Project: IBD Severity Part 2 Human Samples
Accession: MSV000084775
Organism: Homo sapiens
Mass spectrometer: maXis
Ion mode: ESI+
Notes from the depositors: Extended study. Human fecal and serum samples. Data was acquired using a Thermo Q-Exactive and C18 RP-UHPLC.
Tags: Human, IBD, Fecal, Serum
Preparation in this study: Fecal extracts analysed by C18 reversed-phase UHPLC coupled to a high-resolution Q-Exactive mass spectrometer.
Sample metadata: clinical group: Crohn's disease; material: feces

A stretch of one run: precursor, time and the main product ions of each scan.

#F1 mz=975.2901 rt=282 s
- MINOR [<10%]: 800.260 799.252 665.222 624.219 475.171 299.143
- INTERMEDIATE [10-50%]: 643.237 642.234 623.218
- DOMINANT [>50%]: 641.230

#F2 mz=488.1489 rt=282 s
- MINOR [<10%]: 344.101 309.210
- INTERMEDIATE [10-50%]: 486.280 361.105 355.095 343.096 325.087 300.144 287.139
- DOMINANT [>50%]: 299.139

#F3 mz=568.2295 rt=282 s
- MINOR [<10%]: 550.219 507.288
- INTERMEDIATE [10-50%]: 568.223 506.279 489.274 488.267 471.260 453.254 452.249
- DOMINANT [>50%]: 470.257

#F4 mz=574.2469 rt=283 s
- MINOR [<10%]: 560.402 458.257 456.301
- INTERMEDIATE [10-50%]: 574.240 542.392 477.279 455.296 142.938
- DOMINANT [>50%]: 476.274 454.291

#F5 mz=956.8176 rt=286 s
- MINOR [<10%]: 937.334 490.306 430.295 412.286
- INTERMEDIATE [10-50%]: 954.610 489.302 475.170 466.320
- DOMINANT [>50%]: 953.608 488.299

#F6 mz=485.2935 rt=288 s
- MINOR [<10%]: 470.287 431.298 338.257 299.141 227.143
- INTERMEDIATE [10-50%]: 430.296 413.287 337.254 319.243
- DOMINANT [>50%]: 412.286

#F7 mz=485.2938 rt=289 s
- MINOR [<10%]: 414.280
- INTERMEDIATE [10-50%]: 470.288 430.295 413.284 343.098 338.257 337.251 319.242 299.143
- DOMINANT [>50%]: 412.285

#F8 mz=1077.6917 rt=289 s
- INTERMEDIATE [10-50%]: 467.319 450.321 449.309 448.306 432.310 431.300 414.299 412.285
- DOMINANT [>50%]: 466.315 430.295

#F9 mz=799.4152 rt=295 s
- MINOR [<10%]: 722.938 622.030 620.394 594.204 501.149 461.195 414.297
- INTERMEDIATE [10-50%]: 299.146
- DOMINANT [>50%]: 799.410

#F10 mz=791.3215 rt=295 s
- MINOR [<10%]: 477.190 318.154 301.158 300.141 285.126
- INTERMEDIATE [10-50%]: 476.173 317.150
- DOMINANT [>50%]: 475.170 299.140

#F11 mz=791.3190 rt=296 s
- MINOR [<10%]: 477.182 318.152 317.115 286.124 285.126
- INTERMEDIATE [10-50%]: 476.174 317.150 300.141
- DOMINANT [>50%]: 475.171 299.138

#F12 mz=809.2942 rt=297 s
- MINOR [<10%]: 805.306 587.194 585.173 515.225 411.156 286.132
- INTERMEDIATE [10-50%]: 317.112 300.146
- DOMINANT [>50%]: 809.288 299.138

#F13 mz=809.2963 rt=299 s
- MINOR [<10%]: 587.186 491.150 411.155 327.135 317.113 315.130 301.118
- INTERMEDIATE [10-50%]: 300.144
- DOMINANT [>50%]: 809.286 299.140

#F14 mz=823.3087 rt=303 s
- INTERMEDIATE [10-50%]: 648.274 476.172 475.170 443.179 331.133 301.122 300.144
- DOMINANT [>50%]: 823.307 647.271 299.139

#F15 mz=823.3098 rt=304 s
- INTERMEDIATE [10-50%]: 648.272 617.193 476.175 475.171 443.187 441.165 300.145
- DOMINANT [>50%]: 823.305 647.271 299.140

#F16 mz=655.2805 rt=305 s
- MINOR [<10%]: 653.340 585.200 521.261 463.295 299.141 287.140 203.109 166.094
- INTERMEDIATE [10-50%]: 165.091
- DOMINANT [>50%]: 655.279

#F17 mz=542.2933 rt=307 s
- MINOR [<10%]: 339.178 103.040
- INTERMEDIATE [10-50%]: 483.214 163.117
- DOMINANT [>50%]: 162.113

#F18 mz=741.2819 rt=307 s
- MINOR [<10%]: 738.380 724.273 620.264 565.243 523.232 455.153 417.298 297.122 254.130
- DOMINANT [>50%]: 741.278

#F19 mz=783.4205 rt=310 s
- MINOR [<10%]: 762.319 743.380 653.295 504.691
- DOMINANT [>50%]: 783.414

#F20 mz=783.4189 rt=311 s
- MINOR [<10%]: 781.276 653.319 637.340 596.249 493.152 323.106 305.152 299.140 149.133
- DOMINANT [>50%]: 783.414

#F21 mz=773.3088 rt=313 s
- MINOR [<10%]: 599.275 311.139 297.123
- INTERMEDIATE [10-50%]: 773.303 598.274
- DOMINANT [>50%]: 597.271

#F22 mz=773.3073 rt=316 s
- MINOR [<10%]: 756.299 755.301 599.279 583.262 311.141 299.138
- INTERMEDIATE [10-50%]: 773.301 598.276 313.155
- DOMINANT [>50%]: 597.272

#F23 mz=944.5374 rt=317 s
- MINOR [<10%]: 219.174 163.061 141.020
- INTERMEDIATE [10-50%]: 600.398 599.394 442.375 424.367 147.065
- DOMINANT [>50%]: 441.374 423.362

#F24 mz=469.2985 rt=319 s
- MINOR [<10%]: 454.296 321.258 215.179 175.149 158.081
- INTERMEDIATE [10-50%]: 452.245 415.304 339.268 201.164
- DOMINANT [>50%]: 414.300

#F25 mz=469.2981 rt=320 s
- MINOR [<10%]: 453.248 321.259 215.179 201.163 175.149
- INTERMEDIATE [10-50%]: 454.292 452.247 415.303 339.269
- DOMINANT [>50%]: 414.300

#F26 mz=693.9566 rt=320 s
- MINOR [<10%]: 506.281 488.267 450.321 433.315 339.269
- INTERMEDIATE [10-50%]: 472.303 432.309 415.303
- DOMINANT [>50%]: 414.300

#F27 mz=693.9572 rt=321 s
- MINOR [<10%]: 651.342 506.280 488.272 473.302 472.303 433.313 416.309
- INTERMEDIATE [10-50%]: 432.310 415.304
- DOMINANT [>50%]: 414.301

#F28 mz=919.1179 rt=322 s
- MINOR [<10%]: 474.317 450.323 432.318 414.301
- INTERMEDIATE [10-50%]: 473.306
- DOMINANT [>50%]: 472.306

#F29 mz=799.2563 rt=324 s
- MINOR [<10%]: 643.234 641.141 337.084
- INTERMEDIATE [10-50%]: 642.233 624.221 623.215 441.372 423.362 355.094
- DOMINANT [>50%]: 641.228

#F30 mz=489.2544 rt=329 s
- MINOR [<10%]: 427.316 324.205 257.153 193.122 95.089 81.070
- INTERMEDIATE [10-50%]: 325.217 314.221 231.139
- DOMINANT [>50%]: 313.216

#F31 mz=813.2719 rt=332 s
- MINOR [<10%]: 657.249 355.097
- INTERMEDIATE [10-50%]: 656.244 638.238 637.231
- DOMINANT [>50%]: 655.242

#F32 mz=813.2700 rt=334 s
- MINOR [<10%]: 639.230 356.096 337.088
- INTERMEDIATE [10-50%]: 657.247 656.246 638.237 637.232 355.099
- DOMINANT [>50%]: 655.244

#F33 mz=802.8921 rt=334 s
- MINOR [<10%]: 801.261 799.312
- INTERMEDIATE [10-50%]: 683.230 643.236 630.244 629.234 624.219 623.216
- DOMINANT [>50%]: 642.233 641.226

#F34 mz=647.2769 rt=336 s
- MINOR [<10%]: 443.188 413.167
- INTERMEDIATE [10-50%]: 647.270 471.292 470.289 329.151 301.115 300.139 255.113
- DOMINANT [>50%]: 299.139

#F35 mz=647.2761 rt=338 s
- MINOR [<10%]: 471.290 255.113
- INTERMEDIATE [10-50%]: 647.272 470.289 443.184 441.165 327.138 301.117 300.144
- DOMINANT [>50%]: 299.140

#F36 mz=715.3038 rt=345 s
- MINOR [<10%]: 540.260 537.252
- INTERMEDIATE [10-50%]: 539.267 476.168 475.171 300.147 254.139 241.131
- DOMINANT [>50%]: 299.140 253.134

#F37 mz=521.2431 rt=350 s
- MINOR [<10%]: 229.124 217.120
- INTERMEDIATE [10-50%]: 519.325 346.211 328.195 300.210 299.202 193.122
- DOMINANT [>50%]: 345.207 327.195

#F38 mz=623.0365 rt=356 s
- MINOR [<10%]: 413.980 331.953
- INTERMEDIATE [10-50%]: 558.017 477.989 475.995 455.987 415.972 393.969
- DOMINANT [>50%]: 623.033 540.006

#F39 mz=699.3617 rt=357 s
- MINOR [<10%]: 696.364 542.313 449.265 440.205 358.295 357.281 243.210 90.975
- DOMINANT [>50%]: 699.357

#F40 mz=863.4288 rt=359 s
- MINOR [<10%]: 861.557 661.820 359.175 80.949
- DOMINANT [>50%]: 863.422

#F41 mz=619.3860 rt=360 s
- INTERMEDIATE [10-50%]: 619.382 558.013 477.989 475.996 455.985 443.350 415.975 413.978 393.974
- DOMINANT [>50%]: 540.006

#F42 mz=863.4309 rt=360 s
- MINOR [<10%]: 644.007
- DOMINANT [>50%]: 863.424

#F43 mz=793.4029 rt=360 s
- MINOR [<10%]: 619.367 275.019 199.021
- INTERMEDIATE [10-50%]: 793.397 618.365 599.350 442.338 217.032
- DOMINANT [>50%]: 617.365 441.335

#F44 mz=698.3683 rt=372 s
- MINOR [<10%]: 337.276 245.229
- INTERMEDIATE [10-50%]: 618.340 617.841 617.337 359.675 359.173 355.285 263.237
- DOMINANT [>50%]: 698.362

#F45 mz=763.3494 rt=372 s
- INTERMEDIATE [10-50%]: 718.340 702.378 701.369 437.096 339.060 322.050 293.055
- DOMINANT [>50%]: 717.338 455.108 321.049

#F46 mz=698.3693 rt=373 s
- MINOR [<10%]: 536.309 355.287 245.226
- INTERMEDIATE [10-50%]: 617.840 617.338 359.675 359.174 337.273 263.238
- DOMINANT [>50%]: 698.364

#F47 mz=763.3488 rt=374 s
- INTERMEDIATE [10-50%]: 718.338 702.379 701.374 455.106 339.062 311.068 293.053 261.030
- DOMINANT [>50%]: 717.338 321.050

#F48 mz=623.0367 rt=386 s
- MINOR [<10%]: 541.014 455.983 415.970 413.975 393.972
- INTERMEDIATE [10-50%]: 558.019 477.987 475.990
- DOMINANT [>50%]: 623.031 540.005

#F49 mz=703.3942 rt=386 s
- MINOR [<10%]: 637.296 541.337 361.183 314.152 279.227
- DOMINANT [>50%]: 703.387

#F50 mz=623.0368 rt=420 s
- MINOR [<10%]: 413.979
- INTERMEDIATE [10-50%]: 558.013 541.012 477.989 475.994 455.987 415.972 393.974
- DOMINANT [>50%]: 623.031 540.005

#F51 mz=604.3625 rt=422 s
- MINOR [<10%]: 343.316 151.074
- INTERMEDIATE [10-50%]: 342.311 315.161 314.158 313.155 221.119 191.180 155.011
- DOMINANT [>50%]: 341.306

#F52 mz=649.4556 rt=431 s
- MINOR [<10%]: 647.299 489.320 347.272 324.285 323.150 223.209
- INTERMEDIATE [10-50%]: 346.271
- DOMINANT [>50%]: 649.449

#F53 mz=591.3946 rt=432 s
- MINOR [<10%]: 481.358 291.085 177.089 176.082
- INTERMEDIATE [10-50%]: 247.098 217.083 191.108 175.075 152.079
- DOMINANT [>50%]: 151.075

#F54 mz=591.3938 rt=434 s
- MINOR [<10%]: 247.095 217.083 205.122 175.074 152.080 141.015
- INTERMEDIATE [10-50%]: 480.360 191.107 177.092
- DOMINANT [>50%]: 151.075

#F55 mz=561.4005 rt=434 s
- MINOR [<10%]: 251.403
- DOMINANT [>50%]: 561.399

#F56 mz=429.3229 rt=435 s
- MINOR [<10%]: 228.058 159.114 77.268
- DOMINANT [>50%]: 429.318

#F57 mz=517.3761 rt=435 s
- MINOR [<10%]: 515.326 481.296
- INTERMEDIATE [10-50%]: 149.100
- DOMINANT [>50%]: 517.372

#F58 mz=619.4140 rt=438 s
- MINOR [<10%]: 541.006 457.983 413.978
- INTERMEDIATE [10-50%]: 558.020 477.990 475.995 455.991 415.973 393.972
- DOMINANT [>50%]: 540.006

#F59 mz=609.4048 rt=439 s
- MINOR [<10%]: 498.368 497.539 205.117
- INTERMEDIATE [10-50%]: 291.095 247.096 217.088 191.105 175.075 152.082
- DOMINANT [>50%]: 151.075

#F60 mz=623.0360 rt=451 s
- MINOR [<10%]: 541.015
- INTERMEDIATE [10-50%]: 558.017 477.992 475.995 455.988 415.974 413.975 393.971
- DOMINANT [>50%]: 623.031 540.007
